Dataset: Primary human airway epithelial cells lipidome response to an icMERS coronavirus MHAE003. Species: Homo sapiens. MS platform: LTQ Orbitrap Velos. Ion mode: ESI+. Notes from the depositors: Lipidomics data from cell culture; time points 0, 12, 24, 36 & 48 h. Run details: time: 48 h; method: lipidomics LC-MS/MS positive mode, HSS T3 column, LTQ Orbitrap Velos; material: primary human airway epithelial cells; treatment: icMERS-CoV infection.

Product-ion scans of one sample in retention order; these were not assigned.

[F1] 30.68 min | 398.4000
peak 380.389 1000
peak 398.395 359
peak 355.376 313
peak 183.174 73
peak 356.380 53
peak 99.080 44

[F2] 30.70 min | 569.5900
peak 551.584 1000
peak 513.673 708
peak 506.592 477
peak 552.570 390
peak 511.607 389
peak 287.175 278
peak 524.748 271
peak 512.906 227
peak 493.571 182
peak 560.812 166
peak 509.449 153
peak 550.582 153
peak 525.694 137
peak 505.674 135

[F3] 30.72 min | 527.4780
peak 509.559 1000
peak 519.091 980
peak 471.439 461
peak 510.537 393
peak 467.510 329
peak 482.498 215
peak 341.340 215
peak 464.514 210
peak 508.832 202
peak 469.524 183
peak 495.475 150
peak 453.442 124
peak 405.409 123
peak 383.411 118

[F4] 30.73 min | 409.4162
peak 99.133 1000
peak 140.175 900
peak 155.186 754
peak 353.371 467
peak 323.381 120
peak 351.368 94
peak 157.179 89
peak 321.394 85
peak 153.202 81
peak 255.269 79
peak 183.105 72
peak 325.346 71
peak 269.331 58
peak 283.355 49

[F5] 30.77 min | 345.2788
peak 201.170 1000
peak 327.395 142
peak 219.169 113
peak 201.894 88
peak 149.154 61
peak 173.201 40

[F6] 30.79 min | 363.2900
peak 307.283 1000
peak 247.134 698
peak 305.355 488
peak 306.378 303
peak 265.293 273
peak 279.343 234
peak 149.171 224
peak 251.307 181
peak 289.336 169
peak 151.114 151
peak 335.407 144
peak 177.226 144
peak 219.240 135
peak 137.167 129

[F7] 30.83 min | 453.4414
peak 397.465 1000
peak 191.241 462
peak 421.651 388
peak 233.276 367
peak 434.692 184
peak 353.676 109
peak 247.302 106
peak 396.669 92
peak 420.510 83
peak 390.305 73
peak 325.368 70
peak 285.353 56
peak 232.128 47
peak 412.490 44

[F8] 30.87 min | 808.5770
peak 199.233 1000
peak 791.806 905
peak 749.731 422
peak 790.868 229
peak 625.767 114
peak 487.528 93
peak 623.787 89
peak 503.536 68
peak 459.531 60
peak 706.682 49
peak 748.955 43

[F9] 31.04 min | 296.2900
peak 213.180 1000
peak 199.250 653
peak 167.215 534
peak 128.156 317
peak 113.154 294
peak 114.113 227
peak 98.061 216
peak 197.229 205
peak 141.167 160

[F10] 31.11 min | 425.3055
peak 271.242 1000
peak 327.297 360
peak 369.336 326
peak 407.450 243
peak 323.322 241
peak 283.234 127
peak 339.326 90
peak 406.494 89
peak 313.286 82
peak 303.296 77
peak 299.299 62
peak 257.209 52
peak 341.376 46
peak 272.013 44

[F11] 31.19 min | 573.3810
peak 461.513 1000
peak 555.651 621
peak 554.621 322
peak 517.527 269
peak 515.598 154
peak 528.745 131
peak 556.685 80
peak 558.609 66
peak 537.767 63
peak 527.313 56
peak 474.755 56
peak 564.306 54
peak 541.709 48
peak 500.760 47

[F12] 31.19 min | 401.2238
peak 401.224 1000
peak 345.161 230
peak 383.332 33
peak 382.368 16
peak 300.326 16
peak 289.098 15

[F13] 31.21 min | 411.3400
peak 355.390 1000
peak 393.460 865
peak 155.190 157
peak 354.408 119
peak 394.463 87
peak 299.285 85
peak 351.436 85
peak 287.222 81
peak 369.442 74
peak 225.142 55
peak 267.305 52
peak 356.346 51
peak 353.427 47
peak 309.385 46

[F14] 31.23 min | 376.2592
peak 359.373 1000
peak 302.301 712
peak 293.305 666
peak 209.259 234
peak 274.294 176
peak 318.356 173
peak 303.695 164

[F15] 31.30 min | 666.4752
peak 210.184 1000
peak 138.115 90
peak 648.763 64
peak 610.645 56
peak 210.918 43

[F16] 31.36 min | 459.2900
peak 403.231 1000
peak 402.227 305
peak 347.167 68
peak 441.256 62
peak 346.165 45

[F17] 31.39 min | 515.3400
peak 459.265 1000
peak 441.255 340
peak 403.203 185
peak 347.140 48
peak 385.192 46
peak 497.317 40

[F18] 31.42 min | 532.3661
peak 514.555 1000
peak 457.390 800
peak 487.527 596
peak 513.584 516
peak 471.458 460
peak 489.555 408
peak 476.487 335
peak 515.603 329
peak 475.539 208
peak 458.494 172
peak 488.540 159
peak 474.702 148
peak 420.420 145
peak 308.008 103

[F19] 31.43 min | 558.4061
peak 497.470 1000
peak 540.608 796
peak 515.495 770
peak 459.518 333
peak 457.561 321
peak 458.469 309
peak 541.592 288
peak 501.556 186
peak 502.451 164
peak 539.711 142
peak 500.571 98
peak 495.671 88
peak 549.473 73
peak 498.573 61

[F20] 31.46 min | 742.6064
peak 742.606 1000
peak 630.480 605
peak 476.358 334
peak 544.420 291
peak 322.235 132
peak 588.483 115
peak 184.073 68
peak 501.366 58
peak 286.310 51
peak 460.364 43
peak 98.097 42
peak 656.544 39
peak 477.366 36
peak 527.418 32

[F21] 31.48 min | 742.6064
peak 630.694 1000
peak 544.633 281
peak 476.557 119
peak 656.786 77
peak 477.552 74
peak 588.696 67
peak 501.562 48
peak 631.364 42

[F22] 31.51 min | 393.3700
peak 281.340 1000
peak 376.388 749
peak 375.465 748
peak 337.366 111
peak 169.153 93
peak 357.443 87
peak 151.195 58

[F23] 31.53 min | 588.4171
peak 570.538 1000
peak 132.153 316
peak 571.504 254
peak 543.590 160
peak 532.747 147
peak 528.367 108
peak 552.736 99
peak 525.646 71
peak 531.826 57
peak 530.490 54
peak 544.552 52
peak 542.603 44
peak 529.239 42

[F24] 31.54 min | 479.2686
peak 461.536 1000
peak 423.435 218
peak 462.654 218
peak 443.518 124
peak 433.499 102
peak 421.479 97
peak 447.446 47
peak 451.528 47
peak 140.136 47
peak 405.440 45

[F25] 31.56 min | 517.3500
peak 499.609 1000
peak 461.401 788
peak 458.430 240
peak 460.426 181
peak 459.558 170
peak 443.480 126
peak 457.422 98
peak 405.421 74
peak 415.453 65
peak 472.523 57
peak 485.549 51
peak 395.428 43

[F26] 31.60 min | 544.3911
peak 457.359 1000
peak 488.453 728
peak 526.697 544
peak 487.440 189
peak 499.527 187
peak 527.649 172
peak 481.372 149
peak 525.484 133
peak 501.423 119
peak 508.704 98
peak 509.623 69
peak 459.422 66
peak 470.551 63
peak 516.599 61

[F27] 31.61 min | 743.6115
peak 632.491 1000
peak 477.362 714
peak 184.073 649
peak 743.612 481
peak 631.487 439
peak 476.358 439
peak 589.488 297
peak 322.235 261
peak 478.366 125
peak 590.493 123
peak 156.138 114
peak 323.237 102
peak 588.484 87
peak 546.426 77

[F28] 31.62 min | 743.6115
peak 632.687 1000
peak 631.709 750
peak 477.513 352
peak 476.545 309
peak 589.684 197
peak 588.674 99
peak 545.624 69
peak 630.778 59
peak 478.522 58
peak 590.711 58
peak 322.340 57
peak 546.680 49

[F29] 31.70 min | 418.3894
peak 362.373 1000
peak 131.118 997
peak 113.122 300
peak 131.948 98
peak 95.119 63
peak 382.456 59
peak 133.125 40

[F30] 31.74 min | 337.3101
peak 337.307 1000
peak 123.117 459
peak 109.101 414
peak 95.086 348
peak 137.132 284
peak 151.148 239
peak 97.101 220
peak 113.060 191
peak 319.299 185
peak 111.117 182
peak 165.164 166
peak 169.122 100
peak 151.112 93
peak 127.075 86

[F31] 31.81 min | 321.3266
peak 195.081 1000
peak 205.208 803
peak 304.240 740
peak 265.292 724
peak 261.290 578
peak 207.240 577
peak 139.110 577
peak 163.207 525
peak 219.278 523
peak 277.215 482
peak 233.242 479
peak 191.206 466
peak 97.136 460
peak 167.218 449

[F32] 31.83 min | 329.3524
peak 203.224 1000
peak 273.331 745
peak 217.250 462
peak 298.773 394
peak 268.308 343
peak 301.352 339
peak 253.114 251
peak 149.193 250
peak 163.135 249
peak 255.149 223
peak 251.199 223
peak 313.181 160
peak 135.129 155
peak 269.270 118

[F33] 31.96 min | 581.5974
peak 299.084 1000
peak 563.665 254
peak 285.055 228
peak 525.361 132
peak 564.632 124
peak 521.591 96
peak 523.667 76
peak 562.769 66
peak 526.416 41

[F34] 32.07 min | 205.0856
peak 149.166 1000
peak 188.149 170
peak 164.157 140
peak 161.206 117
peak 150.017 95
peak 177.933 66
peak 97.113 58
peak 159.081 46
peak 102.108 45

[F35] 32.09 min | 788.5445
peak 603.725 1000
peak 770.699 712
peak 184.088 222
peak 754.871 170
peak 674.702 87
peak 676.821 67
peak 675.745 53
peak 771.655 50
peak 752.624 44

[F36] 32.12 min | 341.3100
peak 109.149 1000
peak 123.150 688
peak 286.107 143
peak 99.133 120
peak 193.238 113
peak 324.355 106
peak 268.164 102
peak 250.048 100
peak 286.709 98
peak 117.007 75
peak 71.059 66
peak 271.316 59

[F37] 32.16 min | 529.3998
peak 511.573 1000
peak 473.432 693
peak 512.453 201
peak 510.668 137
peak 487.564 118
peak 493.454 111
peak 483.565 99
peak 471.566 92
peak 466.681 90
peak 472.716 66
peak 447.689 62
peak 497.656 57
peak 494.668 52
peak 335.274 52

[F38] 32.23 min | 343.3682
peak 243.174 1000
peak 201.127 598
peak 187.111 543
peak 296.331 319
peak 135.080 266
peak 326.331 219
peak 177.091 214
peak 173.096 191
peak 175.112 173
peak 219.139 167
peak 149.061 142
peak 316.349 135
peak 314.333 125
peak 205.122 125

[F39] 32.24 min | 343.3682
peak 243.230 1000
peak 327.339 433
peak 219.262 103
peak 217.224 81
peak 300.336 62
peak 244.304 48
peak 261.272 47
peak 218.205 43
peak 257.163 43

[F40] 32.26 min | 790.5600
peak 605.705 1000
peak 772.779 587
peak 676.632 219
peak 184.087 49
peak 606.332 45

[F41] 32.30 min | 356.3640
peak 231.266 1000
peak 340.413 68
peak 232.058 62

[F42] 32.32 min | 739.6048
peak 721.729 1000
peak 665.691 375
peak 679.835 359
peak 680.869 247
peak 681.815 183
peak 722.709 161
peak 641.834 138
peak 598.777 123
peak 627.634 119
peak 623.736 117
peak 663.766 115
peak 654.569 107
peak 459.512 104
peak 619.760 100

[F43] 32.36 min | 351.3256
peak 351.321 1000
peak 109.101 518
peak 113.060 494
peak 155.107 465
peak 123.117 406
peak 95.086 305
peak 97.101 232
peak 275.273 213
peak 111.117 211
peak 151.148 207
peak 137.132 194
peak 123.080 164
peak 137.096 163
peak 141.091 142

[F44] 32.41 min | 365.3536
peak 123.145 1000
peak 109.072 569
peak 348.766 491
peak 221.272 437
peak 267.328 399
peak 179.139 363
peak 97.133 262
peak 99.128 246
peak 199.166 207
peak 135.141 197

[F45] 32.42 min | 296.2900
peak 213.216 1000
peak 212.225 393
peak 166.047 141
peak 277.735 125
peak 109.110 109
peak 68.987 76
peak 164.214 71

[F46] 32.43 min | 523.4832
peak 506.591 1000
peak 505.538 761
peak 463.559 90
peak 487.680 71
peak 476.686 56
peak 449.689 54

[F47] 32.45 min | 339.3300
peak 283.336 1000
peak 123.164 816
peak 177.202 575
peak 137.183 519
peak 149.186 454
peak 81.107 429
peak 125.162 353
peak 151.157 344
peak 255.296 322
peak 141.151 271
peak 191.218 262
peak 279.346 229
peak 99.121 222
peak 127.148 217

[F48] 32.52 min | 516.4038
peak 471.450 1000
peak 498.541 703
peak 460.425 419
peak 404.431 307
peak 499.514 224
peak 497.743 200
peak 453.408 191
peak 459.539 128
peak 458.505 81
peak 457.524 73
peak 484.531 55
peak 474.547 49
peak 431.401 49
peak 439.508 46

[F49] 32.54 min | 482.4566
peak 464.570 1000
peak 465.545 801
peak 422.515 160
peak 408.498 150
peak 423.389 102
peak 435.700 84
peak 463.700 80
peak 425.675 80
peak 424.451 78
peak 446.654 74
peak 283.261 62
peak 183.173 61
peak 427.415 52
peak 466.456 51

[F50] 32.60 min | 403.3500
peak 384.458 1000
peak 385.427 238
peak 254.287 41
peak 272.281 41

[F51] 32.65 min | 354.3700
peak 299.275 1000
peak 103.080 752
peak 175.157 579
peak 337.318 533
peak 233.234 409
peak 309.339 251
peak 123.164 61

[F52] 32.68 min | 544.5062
peak 432.520 1000
peak 405.490 440
peak 488.412 341
peak 526.598 98
peak 431.520 93
peak 487.503 76
peak 140.108 41

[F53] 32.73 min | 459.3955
peak 441.516 1000
peak 403.319 911
peak 442.406 241
peak 414.484 133
peak 401.492 96
peak 291.297 89
peak 413.473 70
peak 333.327 65
peak 396.469 61
peak 404.167 55
peak 427.485 43
peak 205.227 42
peak 149.115 41

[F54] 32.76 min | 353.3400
peak 297.323 1000
peak 109.148 275
peak 149.164 229
peak 334.699 209
peak 297.970 101
peak 177.161 72
peak 211.214 58
peak 221.174 53
peak 283.311 50

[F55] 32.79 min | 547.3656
peak 529.596 1000
peak 515.611 247
peak 530.597 232
peak 528.664 210
peak 487.678 165
peak 434.526 147
peak 489.713 143
peak 491.529 126
peak 511.566 120
peak 514.624 92
peak 473.664 81
peak 490.736 77
peak 488.997 76
peak 407.502 72

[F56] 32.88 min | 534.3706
peak 377.188 1000
peak 433.250 332
peak 321.125 181

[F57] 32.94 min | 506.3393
peak 488.561 1000
peak 489.456 275
peak 449.807 155
peak 471.465 134
peak 464.526 92
peak 487.794 92
peak 446.487 80
peak 443.475 76
peak 460.695 65
peak 461.520 63
peak 498.158 58
peak 462.882 57
peak 433.407 50
peak 478.724 43

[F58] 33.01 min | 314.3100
peak 298.096 1000
peak 257.312 466
peak 142.175 405
peak 156.172 351
peak 267.295 341
peak 236.297 309
peak 250.211 301
peak 298.819 272
peak 239.241 182
peak 287.177 171
peak 253.285 158

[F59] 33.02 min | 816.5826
peak 798.780 1000
peak 702.673 514
peak 631.742 378
peak 184.093 105
peak 799.824 72
peak 782.799 56
peak 675.763 47
peak 780.758 42

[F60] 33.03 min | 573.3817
peak 555.602 1000
peak 554.669 460
peak 556.612 162
peak 517.599 129
peak 516.695 118
peak 537.721 111
peak 528.659 83
peak 510.686 64
peak 527.666 60
peak 541.605 59
peak 564.062 55
peak 538.696 52
peak 492.679 51
peak 470.656 49

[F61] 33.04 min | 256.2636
peak 199.202 1000
peak 109.041 623
peak 211.200 600
peak 215.167 386
peak 141.156 263
peak 157.178 250
peak 201.109 196
peak 129.994 184
peak 239.940 178

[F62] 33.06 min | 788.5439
peak 770.708 1000
peak 603.735 460
peak 754.757 349
peak 184.091 146
peak 752.705 102
peak 634.657 44

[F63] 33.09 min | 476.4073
peak 364.392 1000
peak 458.512 398
peak 459.419 355
peak 420.428 172
peak 457.523 147
peak 419.703 76
peak 431.375 56
peak 441.491 54
peak 413.491 46
peak 365.408 44
peak 209.249 41

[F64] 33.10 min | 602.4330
peak 515.554 1000
peak 584.680 752
peak 585.591 229
peak 545.888 228
peak 583.758 205
peak 489.667 180
peak 544.653 169
peak 503.724 155
peak 546.714 149
peak 557.602 126
peak 566.781 115
peak 490.688 105
peak 504.703 88
peak 514.781 68

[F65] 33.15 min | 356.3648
peak 312.705 1000
peak 327.767 729
peak 340.285 648
peak 268.269 409
peak 347.283 308
peak 271.223 273
peak 323.813 269
peak 113.997 267
peak 281.321 240
peak 137.940 203
peak 202.237 196

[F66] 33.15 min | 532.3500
peak 514.596 1000
peak 476.523 772
peak 515.484 323
peak 475.515 314
peak 513.820 272
peak 497.526 176
peak 469.557 153
peak 496.533 133
peak 487.535 111
peak 477.200 108
peak 420.478 78
peak 406.435 71
peak 488.713 63
peak 486.675 56

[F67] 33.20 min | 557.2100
peak 540.169 1000
peak 538.621 135
peak 340.184 81
peak 183.221 72
peak 501.509 56

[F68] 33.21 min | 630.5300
peak 518.544 1000
peak 476.563 135
peak 519.487 97
peak 475.524 91

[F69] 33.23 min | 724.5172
peak 210.186 1000
peak 630.772 221
peak 625.715 216
peak 706.708 152
peak 626.758 144
peak 210.809 102
peak 599.682 96
peak 705.733 88
peak 364.343 82
peak 681.658 66
peak 196.204 58
peak 707.599 53
peak 583.719 40

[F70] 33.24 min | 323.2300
peak 306.379 1000
peak 123.155 728
peak 109.104 673
peak 249.262 442
peak 263.105 383
peak 267.322 383
peak 266.251 334
peak 139.099 288
peak 291.360 238
peak 165.204 190
peak 314.365 186
peak 181.207 128
peak 154.187 106

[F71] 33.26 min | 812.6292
peak 207.998 1000
peak 184.073 759
peak 605.549 308
peak 629.472 168
peak 120.966 150
peak 627.532 144
peak 753.461 56
peak 146.981 43
peak 110.021 41

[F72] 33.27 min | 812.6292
peak 515.423 1000
peak 753.627 973
peak 627.703 629
peak 794.706 517
peak 725.692 367
peak 605.704 299
peak 208.025 265
peak 298.324 235
peak 714.738 192
peak 778.750 166
peak 710.620 156
peak 671.815 152
peak 629.688 146
peak 769.712 112

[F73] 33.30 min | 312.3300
peak 239.115 1000
peak 293.778 903
peak 111.123 449
peak 151.149 419
peak 123.149 308
peak 257.299 229
peak 223.013 220
peak 167.993 217
peak 83.113 200
peak 109.104 162
peak 265.708 160

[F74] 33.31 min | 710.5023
peak 196.195 1000
peak 195.046 148
peak 692.706 110
peak 569.637 107
peak 650.591 70
peak 691.738 51
peak 651.594 44
peak 653.831 40

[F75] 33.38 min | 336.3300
peak 280.339 1000
peak 212.254 859
peak 224.286 718
peak 210.260 425
peak 128.170 299
peak 135.154 270
peak 300.318 260
peak 137.176 226

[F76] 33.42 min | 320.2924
peak 303.329 1000
peak 137.131 796
peak 137.983 461
peak 177.224 311
peak 208.236 300
peak 265.239 297
peak 285.289 287
peak 206.250 282
peak 211.123 248
peak 278.810 212
peak 136.106 199
peak 282.851 193
peak 278.092 192
peak 181.222 188

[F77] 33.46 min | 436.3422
peak 391.437 1000
peak 418.506 282
peak 380.397 87
peak 390.709 62
peak 379.376 55
peak 419.457 41

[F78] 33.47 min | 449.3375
peak 431.480 1000
peak 391.402 207
peak 393.364 141
peak 389.436 117
peak 413.500 79
peak 375.435 76
peak 432.386 60
peak 123.118 42

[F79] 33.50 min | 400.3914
peak 383.451 1000
peak 344.379 315
peak 337.292 242
peak 299.334 187
peak 286.357 186
peak 255.118 173
peak 343.405 163
peak 339.658 151
peak 345.333 134
peak 256.306 103
peak 370.662 89
peak 356.388 79
peak 338.672 74
peak 295.345 58

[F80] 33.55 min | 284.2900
peak 266.278 1000
peak 267.307 348
peak 242.244 133
peak 225.287 102
peak 212.221 78
peak 243.168 70
peak 209.227 65
peak 234.142 63
peak 169.161 61
peak 214.230 52
peak 223.196 45
peak 256.315 44

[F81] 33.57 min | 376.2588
peak 320.351 1000
peak 222.266 644
peak 358.423 514
peak 293.365 245
peak 359.426 167
peak 302.331 139
peak 236.210 120
peak 264.330 66
peak 313.255 54
peak 321.264 51
peak 341.307 50

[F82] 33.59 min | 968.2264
peak 227.200 1000
peak 340.005 359
peak 286.990 225
peak 109.101 48
peak 95.086 47

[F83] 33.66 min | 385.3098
peak 217.192 1000
peak 367.449 268
peak 189.152 125
peak 329.370 61
peak 217.956 60

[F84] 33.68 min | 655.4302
peak 328.321 1000
peak 286.311 313
peak 370.404 202
peak 599.326 187
peak 298.310 159
peak 595.486 101
peak 181.083 87
peak 312.294 84
peak 255.231 82
peak 311.292 77
peak 466.379 76
peak 524.570 72
peak 642.417 67
peak 123.043 67

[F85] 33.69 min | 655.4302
peak 637.707 1000
peak 638.689 522
peak 599.708 452
peak 595.760 312
peak 636.789 246
peak 370.701 237
peak 597.752 228
peak 553.544 134
peak 610.663 119
peak 609.596 109
peak 520.725 108
peak 467.539 108
peak 329.382 107
peak 539.498 106

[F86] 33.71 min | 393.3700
peak 375.454 1000
peak 376.361 734
peak 351.418 140
peak 281.244 128
peak 337.283 114
peak 357.427 92
peak 151.108 84
peak 347.373 77
peak 149.071 77
peak 280.208 75
peak 109.123 72
peak 123.157 63
peak 165.202 57
peak 137.122 51

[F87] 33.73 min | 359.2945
peak 341.405 1000
peak 215.222 718
peak 201.192 386
peak 191.232 294
peak 275.318 289
peak 233.157 166
peak 149.169 139
peak 303.310 131
peak 219.250 110
peak 261.045 101
peak 217.278 61
peak 271.298 54
peak 314.390 47

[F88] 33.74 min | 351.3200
peak 315.390 1000
peak 151.194 695
peak 123.161 592
peak 165.189 553
peak 225.202 508
peak 137.143 396
peak 253.263 388
peak 211.203 381
peak 239.254 351
peak 249.184 340
peak 154.995 289
peak 235.299 284
peak 334.359 282
peak 183.176 281

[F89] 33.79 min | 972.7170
peak 955.905 1000
peak 228.244 614
peak 359.347 605
peak 954.792 399
peak 729.823 207
peak 315.387 131
peak 810.832 94
peak 403.341 93
peak 773.824 71
peak 357.658 60
peak 860.077 58
peak 887.852 47
peak 491.599 46
peak 938.039 45

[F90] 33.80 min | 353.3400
peak 353.338 1000
peak 109.101 620
peak 97.101 368
peak 123.117 332
peak 95.086 330
peak 149.132 299
peak 151.148 254
peak 111.117 253
peak 137.132 177
peak 125.096 160
peak 121.101 155
peak 135.117 143
peak 297.184 133
peak 191.179 127

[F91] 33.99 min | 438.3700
peak 419.502 1000
peak 402.674 791
peak 378.679 515
peak 379.699 475
peak 422.464 308
peak 352.670 294
peak 298.359 281
peak 363.658 281
peak 349.782 260
peak 377.760 245
peak 383.452 201
peak 345.229 171
peak 376.751 158
